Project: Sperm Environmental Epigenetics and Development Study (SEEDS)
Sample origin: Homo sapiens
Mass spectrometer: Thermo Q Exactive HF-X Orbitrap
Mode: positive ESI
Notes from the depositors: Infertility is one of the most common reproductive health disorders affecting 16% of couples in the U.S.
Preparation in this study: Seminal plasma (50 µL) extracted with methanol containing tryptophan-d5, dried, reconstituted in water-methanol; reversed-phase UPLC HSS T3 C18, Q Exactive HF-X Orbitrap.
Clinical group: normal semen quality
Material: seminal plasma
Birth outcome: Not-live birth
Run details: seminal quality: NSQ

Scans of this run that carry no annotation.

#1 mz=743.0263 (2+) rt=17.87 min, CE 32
MAJOR (above 25% of base peak)	104.107; 146.982; 184.073; 206.055; 264.269; 483.274; 521.265; 522.264; 542.491; 666.483; 683.459; 725.557; 726.559; 743.024
MODERATE (5-25%)	162.955; 258.003; 259.002; 463.192; 482.780; 523.264; 543.497; 667.489

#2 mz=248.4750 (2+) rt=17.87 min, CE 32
MAJOR (above 25% of base peak)	115.075; 146.975; 159.067; 186.007; 188.024; 189.008; 220.445; 227.451; 227.953; 233.155; 234.032; 236.458; 302.777
MODERATE (5-25%)	96.939; 99.044; 106.988; 203.883; 220.945; 289.923; 367.422

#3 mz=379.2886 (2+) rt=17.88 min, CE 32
MAJOR (above 25% of base peak)	184.073; 256.004; 369.750; 370.246; 370.746
MODERATE (5-25%)	57.070; 67.055; 79.054; 81.070; 86.096; 93.070; 104.107; 196.929; 237.995; 240.159; 264.268; 354.272; 363.277; 372.281; 434.174; 461.295; 493.246

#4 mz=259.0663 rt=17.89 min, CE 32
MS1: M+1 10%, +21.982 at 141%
MAJOR (above 25% of base peak)	185.029; 215.040; 245.051
MODERATE (5-25%)	167.019; 183.014; 197.030; 201.025; 201.865; 213.028; 218.869; 219.874; 227.045; 231.035
MINOR (below 5%)	67.935; 83.929; 84.937; 170.117; 202.876; 203.881; 212.972; 220.883; 245.109

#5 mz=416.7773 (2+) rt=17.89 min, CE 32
MAJOR (above 25% of base peak)	91.054; 184.073; 370.244; 371.247
MODERATE (5-25%)	85.533; 86.096; 88.518; 95.085; 124.998; 256.003; 293.153; 293.648; 369.754; 370.749; 371.745; 379.250

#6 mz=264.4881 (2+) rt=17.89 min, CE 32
MAJOR (above 25% of base peak)	227.452; 227.952; 234.459; 236.457
MODERATE (5-25%)	57.935; 74.938; 96.937; 106.959; 128.963; 146.975; 203.880; 208.882; 209.877; 210.879; 218.446; 220.445; 220.945; 229.449; 234.958; 236.956; 243.465; 289.918

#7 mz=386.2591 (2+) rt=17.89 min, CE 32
MAJOR (above 25% of base peak)	256.003; 370.246; 370.744
MODERATE (5-25%)	57.070; 79.055; 81.070; 86.097; 93.070; 95.085; 184.074; 196.931; 264.269; 369.745; 379.252; 386.257; 434.171; 493.252
MINOR (below 5%)	67.055; 104.108; 121.101; 214.941; 370.354

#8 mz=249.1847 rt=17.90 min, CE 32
MAJOR (above 25% of base peak)	249.186
MODERATE (5-25%)	233.154
MINOR (below 5%)	57.000; 69.070; 96.938; 105.034; 115.075; 116.986; 132.959; 146.975; 147.991; 160.987; 161.096; 163.039; 189.006; 209.878; 217.012; 227.953; 235.015

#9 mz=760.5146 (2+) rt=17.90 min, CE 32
MAJOR (above 25% of base peak)	184.073; 439.917; 522.262; 542.491; 598.891; 599.897; 666.484; 725.552; 796.465
MODERATE (5-25%)	146.982; 264.268; 405.874; 453.927; 521.265; 600.889; 667.487; 726.551; 757.862; 758.859; 793.466; 794.463; 795.466

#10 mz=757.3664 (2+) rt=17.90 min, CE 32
MAJOR (above 25% of base peak)	184.074; 598.888; 612.904
MODERATE (5-25%)	185.077; 291.803; 302.807; 372.716; 374.723; 405.876; 435.923; 437.925; 439.914; 564.837; 582.874; 584.902; 594.899; 596.893; 599.885; 755.844; 771.853; 916.820; 917.843

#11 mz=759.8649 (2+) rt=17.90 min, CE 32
MAJOR (above 25% of base peak)	184.073; 439.919; 521.264; 598.891; 599.895; 725.565
MODERATE (5-25%)	264.270; 405.874; 435.924; 437.915; 453.928; 542.494; 584.895; 596.899; 597.894; 600.891; 612.898; 666.489; 726.563; 757.865; 793.468; 920.832

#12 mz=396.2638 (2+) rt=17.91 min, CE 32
MAJOR (above 25% of base peak)	184.074; 371.247; 371.745
MODERATE (5-25%)	86.097; 125.000; 259.000; 293.151; 293.654; 294.158; 300.162; 370.745; 380.752; 387.759; 496.240
MINOR (below 5%)	57.070; 104.107; 159.126; 264.268; 286.646; 311.210; 380.248; 558.416
